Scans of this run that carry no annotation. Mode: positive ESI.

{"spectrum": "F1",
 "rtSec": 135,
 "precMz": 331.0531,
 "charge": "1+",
 "masses": [207.119, 225.073, 243.196, 251.050, 269.113, 271.076, 287.096, 287.770, 313.278],
 "heights": [1, 11, 2, 1, 27, 4, 100, 4, 2]}

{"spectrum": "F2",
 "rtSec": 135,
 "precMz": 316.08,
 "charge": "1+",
 "masses": [154.135, 155.171, 156.147, 163.211, 168.172, 179.202, 183.087, 193.146, 195.158, 197.229, 199.101, 207.136, 209.264, 211.169, 212.127, 213.153, 225.186, 239.157, 240.097, 253.216, 254.309, 255.195, 258.144, 269.104, 271.173, 272.149, 297.169],
 "heights": [22, 1, 15, 9, 7, 2, 11, 1, 18, 2, 5, 8, 1, 29, 3, 9, 16, 100, 6, 31, 2, 11, 22, 1, 37, 2, 4]}

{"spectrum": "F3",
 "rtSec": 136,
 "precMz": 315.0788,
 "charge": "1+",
 "masses": [136.036, 137.134, 138.057, 154.044, 156.062, 163.169, 168.075, 181.106, 182.031, 183.064, 195.078, 207.165, 211.088, 213.084, 225.050, 239.133, 253.144, 255.104, 256.093, 257.122, 258.163, 271.141],
 "heights": [4, 7, 6, 4, 2, 2, 1, 2, 57, 2, 4, 2, 5, 2, 3, 16, 6, 2, 8, 100, 4, 7]}

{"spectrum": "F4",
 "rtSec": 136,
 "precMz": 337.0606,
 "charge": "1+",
 "masses": [132.063, 138.103, 146.046, 160.074, 175.114, 178.048, 189.090, 190.063, 191.148, 203.114, 204.037, 205.044, 213.062, 217.084, 217.981, 221.111, 229.106, 231.115, 233.068, 235.097, 247.081, 248.104, 249.220, 261.127, 275.117, 277.140, 278.157, 279.152, 280.139, 291.102, 293.146, 319.158],
 "heights": [7, 6, 4, 4, 23, 4, 1, 1, 1, 100, 67, 2, 3, 62, 2, 12, 2, 1, 18, 3, 96, 3, 2, 2, 8, 2, 2, 63, 1, 16, 12, 3]}

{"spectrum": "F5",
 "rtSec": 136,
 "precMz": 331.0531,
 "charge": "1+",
 "masses": [207.160, 225.113, 243.153, 251.155, 269.135, 271.178, 287.155],
 "heights": [1, 11, 1, 2, 28, 2, 100]}

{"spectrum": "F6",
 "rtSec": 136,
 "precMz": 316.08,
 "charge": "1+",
 "masses": [139.174, 154.157, 156.192, 160.148, 163.210, 166.189, 168.178, 179.189, 183.100, 193.247, 195.109, 197.173, 199.135, 207.156, 209.180, 211.152, 212.121, 213.159, 225.180, 239.169, 240.166, 253.198, 254.215, 255.256, 256.250, 258.133, 258.772, 269.193, 271.167, 272.125, 297.168],
 "heights": [1, 23, 17, 1, 10, 4, 9, 2, 14, 1, 19, 2, 5, 9, 1, 31, 5, 10, 16, 100, 6, 34, 2, 9, 43, 23, 1, 2, 35, 2, 5]}

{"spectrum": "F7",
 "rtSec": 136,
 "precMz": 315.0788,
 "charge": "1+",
 "masses": [136.085, 137.116, 138.080, 154.133, 156.026, 163.115, 168.111, 181.172, 182.029, 183.035, 195.058, 207.062, 211.041, 213.080, 225.175, 239.097, 253.121, 255.074, 256.135, 257.124, 258.109, 271.157, 297.107],
 "heights": [3, 6, 6, 4, 3, 1, 1, 2, 56, 3, 3, 2, 5, 2, 2, 17, 8, 2, 7, 100, 4, 7, 1]}

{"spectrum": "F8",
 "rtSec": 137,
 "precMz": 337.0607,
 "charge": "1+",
 "masses": [132.033, 138.070, 146.104, 160.062, 174.065, 175.047, 178.025, 189.075, 190.115, 191.173, 203.096, 204.005, 205.008, 213.075, 217.057, 218.053, 221.062, 229.143, 231.080, 233.069, 235.125, 247.078, 248.036, 249.145, 261.105, 275.095, 277.104, 278.105, 279.112, 280.119, 291.097, 292.173, 293.153, 319.233],
 "heights": [8, 7, 4, 3, 1, 24, 4, 1, 2, 1, 100, 71, 2, 3, 64, 2, 13, 1, 1, 21, 4, 92, 3, 1, 2, 7, 3, 2, 65, 2, 15, 1, 12, 3]}

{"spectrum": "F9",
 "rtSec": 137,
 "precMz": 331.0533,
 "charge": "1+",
 "masses": [207.022, 225.061, 226.959, 243.189, 251.165, 269.099, 269.715, 271.056, 287.144, 313.308],
 "heights": [1, 11, 1, 2, 2, 27, 1, 4, 100, 2]}

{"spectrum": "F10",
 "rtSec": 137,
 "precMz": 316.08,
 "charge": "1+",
 "masses": [136.178, 138.167, 154.101, 156.108, 163.168, 168.113, 183.069, 195.107, 207.190, 211.117, 213.132, 225.154, 239.133, 240.128, 253.168, 255.254, 256.182, 257.318, 258.131, 271.123],
 "heights": [2, 5, 3, 2, 1, 1, 2, 3, 1, 5, 1, 2, 14, 1, 4, 2, 5, 100, 4, 5]}

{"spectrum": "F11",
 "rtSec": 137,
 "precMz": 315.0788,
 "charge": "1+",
 "masses": [136.172, 137.155, 138.074, 154.060, 156.024, 163.119, 181.169, 182.082, 183.105, 195.042, 207.098, 211.128, 213.185, 225.150, 239.102, 253.149, 255.124, 256.155, 257.133, 258.112, 271.165, 297.154],
 "heights": [3, 7, 5, 4, 3, 1, 2, 58, 3, 3, 2, 5, 1, 4, 17, 8, 3, 6, 100, 4, 7, 1]}

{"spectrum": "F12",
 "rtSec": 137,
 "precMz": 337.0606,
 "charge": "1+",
 "masses": [132.064, 138.105, 146.054, 160.086, 175.080, 178.086, 187.105, 189.073, 190.140, 191.142, 203.098, 204.019, 205.056, 213.064, 217.063, 218.078, 221.069, 229.151, 233.080, 235.071, 247.114, 248.084, 249.139, 261.167, 275.142, 277.220, 278.151, 279.129, 280.226, 291.127, 293.137, 319.217],
 "heights": [7, 7, 5, 3, 24, 4, 1, 2, 1, 1, 100, 69, 3, 2, 66, 2, 13, 1, 20, 4, 97, 2, 1, 2, 7, 3, 2, 63, 1, 16, 13, 3]}

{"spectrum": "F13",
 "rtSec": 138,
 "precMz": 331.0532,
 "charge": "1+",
 "masses": [207.068, 225.120, 243.111, 251.208, 269.132, 271.143, 273.155, 287.138],
 "heights": [1, 13, 2, 2, 28, 3, 1, 100]}

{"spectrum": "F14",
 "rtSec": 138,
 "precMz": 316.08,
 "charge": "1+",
 "masses": [154.166, 156.182, 168.168, 179.217, 183.103, 193.182, 195.142, 197.203, 199.158, 207.167, 209.226, 211.169, 212.153, 213.181, 225.185, 239.174, 240.139, 253.209, 254.239, 255.273, 256.256, 258.216, 269.137, 271.161, 272.229, 297.139],
 "heights": [23, 16, 7, 2, 12, 1, 20, 2, 5, 7, 1, 32, 3, 8, 15, 100, 7, 35, 2, 11, 38, 17, 1, 35, 2, 5]}

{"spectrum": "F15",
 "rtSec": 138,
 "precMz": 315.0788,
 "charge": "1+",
 "masses": [136.104, 137.160, 138.165, 154.060, 156.070, 163.189, 168.078, 181.164, 182.083, 183.035, 195.095, 207.101, 211.097, 213.184, 225.160, 239.140, 240.242, 253.183, 255.161, 256.158, 257.176, 258.154, 271.201],
 "heights": [2, 7, 6, 4, 3, 2, 1, 2, 57, 2, 3, 2, 6, 2, 3, 17, 1, 7, 3, 6, 100, 4, 8]}

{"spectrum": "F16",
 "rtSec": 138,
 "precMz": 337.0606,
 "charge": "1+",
 "masses": [132.074, 138.114, 146.087, 160.098, 175.111, 178.084, 189.125, 190.077, 203.124, 204.054, 205.059, 213.128, 217.125, 218.068, 221.114, 229.093, 231.222, 233.125, 235.207, 247.152, 248.090, 261.136, 275.141, 277.168, 278.188, 279.157, 279.930, 291.156, 293.190, 319.156],
 "heights": [9, 7, 5, 3, 23, 5, 2, 1, 100, 69, 2, 3, 65, 1, 12, 2, 1, 19, 3, 92, 3, 2, 7, 3, 2, 64, 2, 16, 12, 2]}

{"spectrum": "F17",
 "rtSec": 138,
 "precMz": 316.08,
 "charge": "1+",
 "masses": [136.151, 138.171, 139.179, 154.144, 155.132, 156.124, 163.182, 166.167, 167.111, 168.178, 179.204, 181.192, 183.057, 193.097, 195.123, 196.126, 197.106, 199.094, 207.129, 209.174, 211.120, 212.101, 213.149, 225.160, 239.148, 240.147, 253.177, 254.232, 255.258, 256.244, 258.150, 269.136, 271.169, 272.123, 297.150],
 "heights": [17, 32, 1, 23, 1, 16, 9, 4, 1, 8, 2, 11, 17, 1, 18, 1, 2, 5, 9, 2, 28, 4, 9, 17, 100, 9, 34, 3, 10, 43, 32, 2, 34, 2, 4]}

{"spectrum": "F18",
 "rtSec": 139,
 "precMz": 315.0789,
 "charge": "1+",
 "masses": [136.024, 137.148, 138.076, 154.030, 155.991, 163.135, 168.057, 181.180, 182.036, 183.083, 195.078, 199.088, 207.156, 211.043, 225.066, 239.091, 253.217, 255.136, 256.087, 257.115, 258.129, 271.112, 297.090],
 "heights": [3, 6, 6, 4, 3, 1, 2, 2, 53, 2, 4, 1, 2, 5, 3, 16, 7, 3, 7, 100, 3, 7, 1]}

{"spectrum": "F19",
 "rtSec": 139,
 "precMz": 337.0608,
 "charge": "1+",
 "masses": [132.073, 138.128, 146.086, 160.117, 175.104, 178.078, 187.230, 189.098, 190.044, 191.171, 203.134, 204.070, 205.080, 213.140, 217.102, 218.190, 221.143, 229.108, 231.117, 233.120, 235.158, 247.158, 248.153, 249.219, 261.160, 275.135, 277.191, 278.214, 279.173, 280.119, 291.163, 292.168, 293.190, 319.130],
 "heights": [8, 8, 5, 3, 21, 4, 1, 2, 2, 1, 100, 70, 3, 3, 67, 1, 13, 2, 2, 20, 4, 90, 2, 2, 1, 8, 3, 2, 69, 1, 16, 1, 12, 3]}

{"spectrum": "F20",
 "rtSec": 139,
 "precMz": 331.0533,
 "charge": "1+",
 "masses": [225.103, 243.204, 251.172, 269.122, 271.123, 273.219, 287.169, 313.340],
 "heights": [12, 2, 2, 28, 2, 1, 100, 2]}

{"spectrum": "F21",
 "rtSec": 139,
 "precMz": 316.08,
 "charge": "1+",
 "masses": [138.169, 139.166, 154.146, 155.130, 156.151, 160.184, 163.209, 165.177, 166.205, 168.141, 179.221, 181.177, 183.082, 195.133, 197.128, 199.099, 207.128, 209.177, 211.132, 212.103, 213.143, 225.182, 239.136, 240.113, 253.206, 254.180, 255.229, 258.147, 269.137, 271.150, 272.138, 297.148],
 "heights": [34, 1, 23, 1, 18, 1, 9, 2, 4, 7, 2, 12, 14, 18, 2, 5, 9, 1, 31, 4, 10, 17, 100, 9, 32, 2, 11, 26, 2, 38, 2, 3]}

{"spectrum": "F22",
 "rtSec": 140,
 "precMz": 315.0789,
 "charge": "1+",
 "masses": [136.079, 137.164, 138.138, 154.060, 156.070, 163.081, 168.077, 181.078, 182.077, 183.042, 195.086, 199.143, 207.095, 211.104, 213.086, 225.123, 239.135, 253.147, 255.291, 256.189, 257.170, 258.120, 271.152, 297.138],
 "heights": [3, 6, 7, 3, 3, 1, 2, 3, 53, 1, 3, 1, 2, 6, 1, 2, 15, 6, 2, 6, 100, 4, 5, 1]}

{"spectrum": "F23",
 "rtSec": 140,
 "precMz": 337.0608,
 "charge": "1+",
 "masses": [132.077, 138.077, 146.045, 160.097, 175.087, 178.020, 189.090, 190.094, 203.117, 204.018, 205.048, 213.116, 217.071, 218.024, 221.089, 229.194, 231.150, 233.067, 235.078, 247.120, 248.094, 249.118, 261.115, 275.128, 277.118, 278.143, 279.118, 280.126, 291.121, 293.134, 319.103],
 "heights": [7, 7, 4, 3, 23, 4, 2, 1, 100, 72, 2, 3, 65, 1, 12, 2, 2, 22, 4, 94, 1, 1, 2, 7, 3, 2, 61, 2, 17, 12, 3]}

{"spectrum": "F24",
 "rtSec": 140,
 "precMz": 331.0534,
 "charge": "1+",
 "masses": [225.074, 243.094, 251.057, 269.107, 270.991, 285.213, 287.122, 313.368],
 "heights": [12, 2, 1, 29, 2, 1, 100, 3]}

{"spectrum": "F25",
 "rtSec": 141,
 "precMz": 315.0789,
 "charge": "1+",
 "masses": [136.028, 137.105, 138.043, 153.997, 156.090, 163.139, 168.139, 181.124, 182.060, 182.985, 195.073, 206.985, 211.075, 213.093, 225.060, 239.072, 253.130, 255.100, 256.098, 257.076, 258.102, 271.108, 297.215],
 "heights": [3, 7, 6, 5, 3, 2, 2, 2, 55, 2, 3, 1, 6, 2, 3, 16, 8, 1, 7, 100, 5, 7, 1]}

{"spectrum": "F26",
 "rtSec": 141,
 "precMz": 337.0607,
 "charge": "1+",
 "masses": [132.046, 138.091, 146.032, 160.094, 174.063, 175.076, 178.046, 187.048, 189.124, 190.046, 191.090, 203.088, 204.038, 205.028, 213.146, 217.084, 218.096, 221.097, 229.088, 231.228, 233.086, 235.154, 247.114, 248.099, 261.118, 275.128, 277.086, 278.072, 279.167, 280.260, 291.119, 293.158, 319.121],
 "heights": [8, 6, 5, 4, 1, 25, 5, 1, 2, 2, 1, 100, 72, 2, 3, 64, 1, 13, 2, 1, 21, 3, 96, 2, 2, 7, 3, 2, 64, 1, 17, 13, 3]}

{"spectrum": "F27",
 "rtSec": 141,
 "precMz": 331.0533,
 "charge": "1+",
 "masses": [207.055, 225.043, 227.100, 243.206, 251.143, 269.097, 271.069, 287.130, 313.329],
 "heights": [1, 11, 1, 2, 3, 24, 3, 100, 3]}

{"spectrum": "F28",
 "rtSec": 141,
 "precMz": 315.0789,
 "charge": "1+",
 "masses": [136.043, 137.116, 138.061, 153.986, 156.006, 163.133, 168.015, 181.068, 182.028, 183.036, 195.044, 199.043, 207.045, 211.079, 213.052, 225.209, 239.090, 253.097, 255.133, 256.116, 257.107, 258.088, 271.122, 297.066],
 "heights": [3, 7, 7, 3, 3, 1, 1, 3, 55, 2, 3, 1, 2, 6, 1, 3, 14, 8, 3, 6, 100, 5, 9, 2]}

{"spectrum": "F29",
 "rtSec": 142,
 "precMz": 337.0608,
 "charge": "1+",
 "masses": [132.058, 138.109, 146.093, 160.109, 175.097, 178.069, 189.104, 190.054, 203.156, 204.064, 205.048, 213.067, 217.103, 218.118, 221.127, 229.159, 231.099, 233.104, 235.200, 247.137, 248.104, 249.127, 261.175, 275.165, 277.190, 278.180, 279.177, 280.166, 291.129, 293.186, 319.177],
 "heights": [8, 7, 4, 4, 22, 5, 2, 2, 100, 68, 2, 3, 61, 1, 11, 2, 1, 18, 3, 90, 2, 1, 2, 7, 3, 3, 59, 1, 16, 13, 3]}

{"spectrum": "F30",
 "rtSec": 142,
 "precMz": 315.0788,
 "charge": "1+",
 "masses": [136.071, 137.093, 138.041, 154.051, 156.014, 163.127, 168.051, 181.105, 181.992, 182.950, 195.086, 207.105, 211.048, 213.071, 225.072, 239.091, 253.118, 254.986, 256.136, 257.112, 258.047, 271.143, 297.102],
 "heights": [3, 7, 6, 4, 4, 2, 1, 2, 56, 3, 3, 1, 5, 1, 4, 17, 8, 2, 7, 100, 5, 8, 1]}

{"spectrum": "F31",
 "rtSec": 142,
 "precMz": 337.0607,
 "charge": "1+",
 "masses": [132.071, 138.123, 146.042, 160.051, 175.090, 178.086, 189.116, 190.042, 191.202, 203.116, 204.046, 205.073, 213.072, 217.095, 218.107, 221.097, 229.197, 231.148, 233.134, 235.126, 247.131, 248.143, 249.175, 261.171, 275.144, 277.161, 278.154, 279.150, 279.821, 291.093, 293.144, 319.150],
 "heights": [7, 7, 4, 3, 22, 3, 2, 2, 1, 100, 70, 2, 3, 65, 1, 12, 1, 2, 19, 3, 96, 1, 1, 2, 8, 3, 2, 65, 2, 18, 14, 4]}

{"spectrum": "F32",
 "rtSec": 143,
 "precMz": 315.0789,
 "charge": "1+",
 "masses": [136.039, 137.119, 138.080, 154.117, 156.031, 163.133, 168.049, 181.107, 182.030, 183.032, 195.046, 207.154, 211.131, 213.084, 225.154, 239.100, 240.086, 253.087, 255.125, 256.134, 257.131, 258.150, 271.156, 297.219],
 "heights": [3, 6, 5, 4, 3, 1, 2, 2, 55, 2, 4, 2, 6, 2, 4, 17, 1, 7, 3, 6, 100, 5, 7, 1]}

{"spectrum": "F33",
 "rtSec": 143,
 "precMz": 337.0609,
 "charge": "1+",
 "masses": [132.056, 138.101, 146.041, 160.162, 175.109, 178.101, 189.086, 190.036, 203.128, 204.046, 205.182, 213.131, 217.110, 218.037, 221.141, 229.061, 231.174, 233.090, 235.143, 247.118, 248.130, 249.100, 261.184, 275.168, 277.134, 278.122, 279.140, 280.252, 291.117, 293.160, 319.185],
 "heights": [7, 6, 4, 3, 22, 4, 2, 1, 100, 69, 2, 3, 64, 1, 13, 1, 1, 20, 3, 92, 1, 1, 2, 8, 3, 3, 63, 2, 15, 13, 3]}

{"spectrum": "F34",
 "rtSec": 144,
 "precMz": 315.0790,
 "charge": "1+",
 "masses": [136.045, 137.124, 138.070, 154.031, 155.996, 163.182, 167.999, 181.085, 182.018, 182.969, 195.013, 207.138, 211.056, 213.153, 225.083, 239.092, 240.088, 253.190, 255.172, 256.111, 257.121, 258.107, 271.116, 297.227],
 "heights": [3, 6, 6, 4, 3, 1, 2, 2, 59, 2, 4, 2, 6, 2, 3, 18, 1, 7, 2, 6, 100, 4, 8, 1]}

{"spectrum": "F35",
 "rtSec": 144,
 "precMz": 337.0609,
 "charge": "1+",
 "masses": [132.059, 138.095, 146.078, 160.078, 175.104, 178.037, 187.074, 189.090, 190.112, 203.122, 204.049, 205.051, 213.105, 217.080, 221.083, 229.070, 231.130, 233.112, 235.153, 247.128, 248.148, 261.104, 275.164, 277.101, 278.266, 279.139, 280.198, 291.143, 293.174, 319.223],
 "heights": [8, 7, 4, 3, 22, 5, 1, 2, 1, 100, 73, 2, 3, 67, 12, 2, 1, 21, 4, 98, 2, 2, 5, 3, 3, 66, 1, 16, 12, 4]}

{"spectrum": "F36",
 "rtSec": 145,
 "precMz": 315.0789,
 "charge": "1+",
 "masses": [136.072, 137.145, 138.157, 154.022, 156.065, 163.152, 168.048, 181.152, 182.052, 183.053, 195.054, 207.051, 211.109, 213.196, 225.206, 239.141, 253.173, 255.168, 256.170, 257.157, 258.174, 271.207, 297.114],
 "heights": [3, 6, 7, 4, 3, 2, 1, 3, 57, 2, 3, 2, 5, 1, 3, 16, 8, 3, 7, 100, 5, 7, 1]}

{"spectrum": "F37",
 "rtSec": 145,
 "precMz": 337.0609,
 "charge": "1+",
 "masses": [132.041, 138.111, 146.029, 160.094, 175.051, 178.119, 189.169, 190.110, 203.081, 204.011, 205.037, 213.155, 217.070, 218.139, 221.086, 229.148, 231.175, 233.085, 235.093, 247.094, 248.104, 249.082, 261.084, 275.082, 277.135, 278.140, 279.111, 291.080, 293.118, 319.139],
 "heights": [7, 7, 4, 3, 23, 4, 2, 1, 100, 67, 3, 3, 64, 1, 12, 1, 1, 20, 3, 96, 2, 1, 1, 5, 3, 2, 67, 16, 13, 4]}

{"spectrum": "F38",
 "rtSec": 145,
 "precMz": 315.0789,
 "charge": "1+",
 "masses": [136.104, 137.167, 138.094, 154.067, 156.089, 163.160, 168.120, 181.138, 182.087, 183.158, 195.088, 199.158, 207.183, 211.116, 213.177, 225.179, 239.147, 253.149, 255.154, 256.184, 257.168, 258.177, 271.196, 297.188],
 "heights": [3, 6, 6, 3, 3, 2, 1, 2, 55, 2, 3, 1, 1, 5, 1, 3, 15, 8, 2, 7, 100, 5, 7, 1]}

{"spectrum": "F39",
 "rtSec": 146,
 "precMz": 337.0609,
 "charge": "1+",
 "masses": [132.082, 138.143, 146.087, 160.154, 175.113, 178.037, 189.147, 190.047, 203.117, 204.040, 205.042, 213.110, 217.104, 218.212, 221.134, 229.138, 231.227, 233.102, 235.131, 247.129, 248.150, 249.217, 261.113, 275.152, 277.122, 278.160, 279.169, 280.107, 291.117, 293.174, 319.144],
 "heights": [8, 6, 5, 3, 22, 4, 2, 2, 100, 71, 2, 3, 66, 1, 12, 1, 1, 19, 3, 96, 2, 1, 2, 6, 3, 3, 63, 1, 17, 14, 4]}

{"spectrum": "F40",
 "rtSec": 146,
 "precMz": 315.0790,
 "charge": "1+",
 "masses": [136.049, 137.152, 138.140, 154.005, 156.054, 163.099, 168.092, 181.105, 182.043, 183.118, 195.093, 207.069, 211.087, 213.119, 225.098, 239.107, 253.113, 255.118, 256.147, 257.125, 258.166, 271.138, 297.192],
 "heights": [3, 7, 5, 4, 3, 2, 1, 2, 54, 3, 3, 2, 5, 2, 2, 18, 8, 2, 7, 100, 5, 6, 1]}

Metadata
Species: Homo sapiens
Mass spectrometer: LTQ Orbitrap Velos (Thermo Scientific)
Run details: material: maternal plasma
Project: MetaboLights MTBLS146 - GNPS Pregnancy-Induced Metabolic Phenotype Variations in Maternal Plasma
